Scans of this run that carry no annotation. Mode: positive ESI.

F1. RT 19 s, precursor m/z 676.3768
79.1035 4 / 99.9541 4 / 105.0737 5 / 147.1202 6 / 214.9873 4 / 223.1191 10 / 229.0023 18 / 239.0590 10 / 241.0383 5 / 255.0541 12 / 257.0334 9 / 283.0319 9 / 307.1583 100 / 325.0791 7 / 341.0729 7 / 367.1253 14 / 383.1566 9 / 409.2065 14 / 411.1880 19 / 467.2010 6 / 495.2302 11

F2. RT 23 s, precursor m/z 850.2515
75.0266 2 / 91.0580 45 / 93.0373 1 / 114.0742 4 / 149.0452 15 / 167.0558 16 / 221.0855 4 / 223.0641 20 / 225.0433 23 / 225.0655 1 / 227.0225 4 / 239.0945 7 / 266.9995 3 / 268.9786 8 / 281.0510 13 / 283.0313 4 / 285.0100 67 / 297.0838 4 / 299.0621 58 / 303.0200 3 / 324.9877 4 / 341.0177 8 / 342.9989 4 / 344.9766 3 / 355.0704 100 / 359.0291 47 / 371.1018 18 / 373.0830 5 / 415.0381 3 / 429.0898 17 / 445.1193 4

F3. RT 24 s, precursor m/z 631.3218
77.9875 4 / 91.0585 5 / 118.0775 4 / 147.1202 7 / 171.0137 7 / 198.9922 5 / 213.0072 13 / 214.9867 18 / 223.1184 8 / 225.0432 8 / 229.0015 63 / 239.0593 17 / 241.0390 8 / 247.0139 7 / 254.9625 8 / 255.0009 7 / 255.0544 16 / 256.9783 5 / 257.0332 23 / 267.0901 8 / 272.9734 4 / 283.0314 17 / 283.0853 8 / 297.0469 9 / 299.0266 6 / 307.1580 100 / 325.0779 15 / 327.0935 6 / 367.1257 9 / 369.1421 7 / 411.1885 14

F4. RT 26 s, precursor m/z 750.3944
75.0269 8 / 77.0424 11 / 91.0581 24 / 93.0373 8 / 105.0734 21 / 119.0895 14 / 129.1099 6 / 133.1047 9 / 147.1201 26 / 175.1514 7 / 197.0118 6 / 213.0072 7 / 214.9862 12 / 229.0013 27 / 239.0585 7 / 241.0383 10 / 254.9643 9 / 255.0543 13 / 256.9779 6 / 257.0337 15 / 282.9943 6 / 283.0299 13 / 299.0254 6 / 307.1576 100 / 325.0786 14 / 339.0927 7 / 341.0747 11 / 341.7646 6 / 367.1254 13 / 383.1552 8 / 409.2105 7 / 411.1867 9 / 467.1964 16 / 495.2267 31 / 637.6751 5 / 709.3768 10

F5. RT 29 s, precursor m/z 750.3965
75.0269 9 / 77.0425 7 / 87.0632 5 / 91.0580 21 / 93.0372 8 / 101.0788 5 / 105.0736 22 / 119.0891 13 / 133.1046 13 / 147.1203 25 / 151.0079 5 / 175.1512 11 / 197.0112 6 / 213.0072 7 / 214.9866 14 / 229.0013 37 / 230.9801 5 / 239.0582 9 / 241.0383 7 / 254.9992 7 / 255.0539 16 / 257.0337 15 / 267.0907 6 / 283.0297 9 / 299.0296 5 / 307.1578 100 / 325.0782 7 / 327.0592 6 / 367.1264 7 / 383.1586 5 / 411.1889 5 / 467.1957 21 / 495.2274 32 / 706.9423 6

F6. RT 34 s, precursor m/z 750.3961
75.0267 7 / 77.0425 10 / 87.0633 7 / 91.0581 20 / 93.0373 6 / 105.0736 29 / 119.0892 15 / 133.1048 14 / 147.1206 21 / 175.1512 10 / 213.0071 8 / 214.9868 13 / 225.0427 8 / 229.0019 39 / 239.0596 10 / 241.0380 9 / 254.9630 11 / 255.0538 8 / 256.9785 5 / 257.0321 18 / 283.0320 9 / 283.0856 7 / 297.0099 7 / 297.0439 6 / 299.0266 9 / 307.1578 100 / 325.0786 10 / 339.0951 7 / 367.1255 9 / 383.1593 6 / 409.2107 6 / 411.1871 13 / 467.1959 15 / 495.2265 42 / 511.2636 7 / 729.8395 5

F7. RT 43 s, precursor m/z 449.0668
86.0972 2 / 88.0402 2 / 106.0504 11 / 106.9509 1 / 107.0537 3 / 120.9665 6 / 132.9662 2 / 150.9772 5 / 166.8327 2 / 169.9862 2 / 180.9884 3 / 185.0421 11 / 203.0529 28 / 223.8196 1 / 231.0491 2 / 241.0097 3 / 241.0322 2 / 259.0432 3 / 283.0201 3 / 365.1059 100 / 381.0797 57 / 403.0634 7

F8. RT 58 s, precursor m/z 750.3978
77.0427 7 / 91.0580 16 / 93.0375 4 / 105.0735 19 / 119.0897 13 / 129.1105 4 / 133.1053 12 / 147.1203 21 / 175.1528 8 / 197.0135 4 / 213.0080 7 / 214.9875 11 / 229.0016 25 / 239.0603 13 / 240.9852 4 / 241.0383 6 / 254.9647 4 / 255.0553 10 / 257.0338 14 / 267.0908 8 / 268.9783 4 / 282.9989 4 / 283.0324 6 / 297.0463 5 / 307.1581 100 / 307.1911 5 / 325.0437 5 / 325.0790 7 / 367.1261 10 / 369.1436 6 / 383.1575 4 / 411.1884 11 / 467.1961 15 / 495.2277 35 / 511.2610 8 / 731.3798 4

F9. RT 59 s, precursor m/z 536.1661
91.0580 9 / 149.0450 25 / 167.0556 24 / 221.0846 5 / 223.0639 5 / 225.0431 5 / 239.0950 7 / 266.9991 1 / 281.0512 25 / 283.0306 7 / 299.0619 100 / 341.0175 2 / 344.9767 17 / 359.0287 9 / 415.0370 14 / 503.1078 4

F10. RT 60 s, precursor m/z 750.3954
75.0269 6 / 77.0424 7 / 79.0219 4 / 87.0634 5 / 91.0582 15 / 93.0373 4 / 105.0735 22 / 119.0890 13 / 129.1096 7 / 133.1050 15 / 147.1202 24 / 175.1516 8 / 213.0071 6 / 214.9865 13 / 229.0019 30 / 239.0588 12 / 247.0135 4 / 254.9632 8 / 255.0541 13 / 257.0334 13 / 267.0912 5 / 282.9966 4 / 283.0302 8 / 283.0859 7 / 297.0090 6 / 299.0246 4 / 307.1225 5 / 307.1579 100 / 325.0783 12 / 339.0926 7 / 367.1230 6 / 383.1562 9 / 411.1881 13 / 467.1959 15 / 495.2267 33 / 511.2611 8

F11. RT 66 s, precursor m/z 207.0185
83.0611 2 / 84.0451 3 / 84.0815 3 / 84.9464 1 / 84.9604 3 / 86.0972 2 / 97.9542 1 / 98.9619 1 / 104.0534 2 / 115.9646 100 / 116.9724 6 / 120.0662 3 / 120.0811 5 / 124.0875 2 / 129.1026 1 / 130.0503 1 / 130.0864 1 / 133.9750 13 / 138.9806 2 / 146.9825 1 / 147.1134 1 / 148.0874 2 / 149.0713 1 / 155.9754 1 / 156.9910 6 / 165.1139 7 / 165.9912 10 / 166.0978 3 / 184.0019 7 / 189.0876 2 / 189.1149 1 / 190.0974 3

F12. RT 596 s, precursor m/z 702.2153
77.0203 4 / 91.0581 46 / 107.0410 4 / 148.9375 4 / 149.0453 12 / 167.0558 22 / 223.0639 47 / 225.0429 31 / 226.9526 5 / 227.0220 6 / 239.9482 4 / 266.9995 5 / 268.9790 12 / 281.0512 11 / 283.0319 5 / 285.0102 68 / 297.0835 6 / 299.0619 63 / 299.0927 6 / 324.9847 6 / 341.0174 12 / 342.9973 8 / 355.0701 100 / 359.0288 59 / 371.1022 25 / 373.0823 10 / 429.0900 34 / 529.3761 5 / 611.1827 4

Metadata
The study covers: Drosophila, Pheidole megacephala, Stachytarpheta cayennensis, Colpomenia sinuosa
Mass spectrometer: Q Exactive
Preparation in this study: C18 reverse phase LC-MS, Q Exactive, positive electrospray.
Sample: material: insect; latitude and longitude as deposited: 21.64 N, 158.06 W; extract: methanol-water (4:1); method: C18 reverse phase, positive mode, Q Exactive
Title: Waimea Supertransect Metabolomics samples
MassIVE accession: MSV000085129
